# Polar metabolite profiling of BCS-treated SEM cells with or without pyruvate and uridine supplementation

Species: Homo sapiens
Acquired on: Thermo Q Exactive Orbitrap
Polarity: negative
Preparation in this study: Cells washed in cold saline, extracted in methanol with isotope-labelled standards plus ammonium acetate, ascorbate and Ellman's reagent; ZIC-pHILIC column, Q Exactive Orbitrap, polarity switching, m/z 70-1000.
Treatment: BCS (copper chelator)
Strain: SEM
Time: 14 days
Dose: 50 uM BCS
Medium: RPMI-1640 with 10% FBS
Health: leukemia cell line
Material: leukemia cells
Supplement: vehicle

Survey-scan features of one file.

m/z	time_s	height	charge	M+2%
332.063	659	5.6e5	-	-
534.969	659	1.0e5	1	30
244.961	659	6.3e4	-	-
117.019	659	8.3e5	-	-
307.047	659	1.4e5	-	-
751.964	659	1.3e5	-	-
367.486	659	9.8e4	-	-
422.786	659	6.5e4	3	-
228.984	659	6.0e4	-	-
227.129	659	5.9e4	-	-
735.982	661	7.1e5	1	20
197.978	661	2.2e5	-	-
72.993	661	1.2e5	-	-
833.961	661	8.3e4	-	-
211.134	661	6.6e4	-	-
164.057	661	6.1e4	-	-
224.028	661	6.1e4	-	-
264.474	662	3.4e5	-	-
529.956	662	6.5e5	1	-
112.988	662	4.4e5	-	-
223.028	662	3.5e5	-	-
78.959	662	2.7e5	-	-
392.904	662	2.2e5	1	-
134.988	662	2.1e5	-	-
90.971	662	1.4e5	-	-
378.037	662	1.3e5	-	-
757.969	662	1.2e5	-	-
155.071	662	8.8e4	-	-
173.118	662	6.6e4	-	-
223.134	662	6.4e4	-	-
357.970	662	6.4e4	-	-
587.979	663	2.6e5	1	17
516.973	663	2.4e5	2	-
363.068	663	1.2e5	1	-
567.054	663	1.0e5	-	-
379.033	664	3.9e5	1	-
134.047	664	3.2e5	-	-
74.991	664	2.4e5	-	-
625.939	664	1.2e5	1	-
213.186	664	1.2e5	-	-
93.019	664	1.1e5	-	-
543.936	664	1.0e5	-	-
573.965	664	9.8e4	1	-
563.936	664	9.3e4	-	-
153.092	664	7.9e4	-	-
368.009	664	6.2e4	-	-
161.026	664	5.8e4	-	-
545.968	665	3.1e5	1	18
506.050	665	6.0e4	-	-
75.009	665	1.1e6	-	-
566.052	665	3.9e5	-	-
282.020	665	1.6e5	-	-
427.025	665	1.4e5	-	-
289.115	665	1.4e5	1	-
549.939	665	9.8e4	1	-
152.035	665	7.5e4	-	-
164.035	665	6.8e4	-	-
561.948	665	6.0e4	-	-
310.988	666	1.2e5	-	-
402.995	667	6.5e5	1	4
158.925	667	1.1e5	-	-
346.057	667	7.3e4	-	-
193.008	667	7.0e4	-	-
308.978	668	8.1e4	-	-
363.038	668	6.9e5	1	-
112.988	668	4.4e5	-	-
362.041	668	1.5e5	-	-
189.052	668	8.5e4	-	-
81.046	668	5.8e4	-	-
143.108	670	1.1e6	-	-
129.019	670	9.1e5	-	-
213.007	670	1.8e5	-	-
159.103	670	7.3e4	-	-
99.009	671	5.7e5	-	-
241.012	671	4.3e5	-	-
704.004	671	3.2e5	1	18
372.003	671	2.3e5	1	-
197.977	671	2.1e5	-	-
71.014	671	2.1e5	-	-
380.064	671	1.8e5	1	-
353.009	671	1.7e5	1	-
424.041	671	1.2e5	-	-
254.991	671	1.1e5	-	-
424.055	671	1.0e5	-	-
129.030	671	9.9e4	-	-
350.041	671	9.7e4	-	-
261.966	671	9.2e4	-	-
536.068	671	8.9e4	-	-
197.912	671	8.9e4	-	-
113.036	671	8.1e4	-	-
100.040	671	6.6e4	-	-
131.990	671	6.5e4	-	-
155.108	671	6.3e4	-	-
294.995	671	6.2e4	-	-
395.027	671	5.7e4	-	-
158.009	673	4.0e5	-	-
319.044	673	4.0e5	1	-
88.040	673	3.4e5	-	-
362.051	673	2.8e5	1	-
405.041	673	2.2e5	-	-
157.026	673	1.4e5	-	-
417.056	673	1.1e5	-	-
135.072	673	1.0e5	-	-
174.017	673	7.3e4	-	-
135.038	673	6.4e4	-	-
801.982	673	5.8e4	-	-
373.062	674	4.0e5	1	-
115.004	674	6.7e5	-	-
351.038	674	3.3e5	-	-
114.020	674	2.6e5	-	-
135.025	674	2.0e5	-	-
154.012	674	1.8e5	-	-
176.033	674	1.3e5	-	-
351.080	674	1.2e5	-	-
333.055	674	1.0e5	-	-
133.027	674	6.9e4	-	-
367.063	674	6.3e4	-	-
408.059	674	5.8e4	-	-
123.999	676	9.6e5	-	-
407.028	676	5.6e5	-	-
425.038	676	5.6e5	1	-
390.036	676	4.5e5	-	-
112.988	676	3.6e5	-	-
406.031	676	1.7e5	-	-
197.018	676	1.3e5	-	-
422.038	676	1.2e5	-	-
138.986	676	9.5e4	-	-
257.981	676	9.4e4	-	-
146.046	676	9.1e4	-	-
259.022	676	8.2e4	-	-
149.046	676	6.5e4	-	-
625.944	676	6.3e4	-	-
108.004	677	2.0e5	-	-
169.016	677	7.6e4	-	-
134.989	677	7.2e4	-	-
96.009	679	6.5e4	-	-
404.028	679	6.0e4	-	-
341.073	680	9.2e4	1	-
239.004	680	8.1e4	-	-
135.971	680	6.7e4	-	-
235.046	680	6.6e4	-	-
87.009	682	3.5e5	-	-
206.031	682	1.1e5	-	-
154.975	682	1.0e5	-	-
198.002	682	5.9e4	-	-
303.083	683	1.2e6	1	-
123.999	683	9.9e5	-	-
118.999	683	9.5e5	-	-
285.073	683	4.9e5	1	-
87.045	683	4.2e5	-	-
335.006	683	2.1e5	-	-
93.019	683	1.0e5	-	-
78.959	683	9.6e4	-	-
184.986	683	9.6e4	-	-
134.047	683	9.4e4	-	-
131.071	683	7.8e4	-	-
200.174	683	7.8e4	-	-
468.066	683	7.7e4	-	-
245.030	683	7.5e4	-	-
533.087	683	6.5e4	1	-
125.024	683	6.3e4	-	-
86.025	683	6.2e4	-	-
112.999	683	6.1e4	-	-
275.088	683	5.7e4	-	-
143.108	685	1.1e6	-	-
115.076	685	1.0e6	1	-
112.988	685	4.0e5	-	-
166.040	685	1.2e5	-	-
388.966	685	1.0e5	-	-
578.960	685	7.8e4	-	-
133.087	685	7.4e4	-	-
234.158	685	5.9e4	-	-
149.009	686	2.8e5	-	-
197.977	686	2.6e5	-	-
426.069	686	1.8e5	1	-
257.030	688	6.0e4	-	-
335.043	688	1.6e5	-	-
135.025	688	7.8e4	-	-
187.061	688	7.0e4	-	-
175.017	688	6.8e4	-	-
365.036	688	6.2e4	-	-
213.150	688	5.8e4	-	-
402.011	690	2.2e5	-	-
197.999	690	1.1e5	-	-
385.063	690	8.5e4	-	-
192.023	690	5.8e4	-	-
121.029	691	8.0e5	-	-
168.981	691	1.8e5	-	-
185.118	691	1.2e5	-	-
100.986	691	7.7e4	-	-
154.003	691	6.8e4	-	-
367.052	694	2.2e5	-	-
259.022	694	6.9e4	-	-
279.036	694	6.6e4	-	-
119.035	694	6.0e4	-	-
123.999	696	1.2e6	-	-
129.019	696	1.0e6	-	-
121.029	696	7.8e5	-	-
87.009	696	4.0e5	-	-
197.977	696	3.1e5	-	-
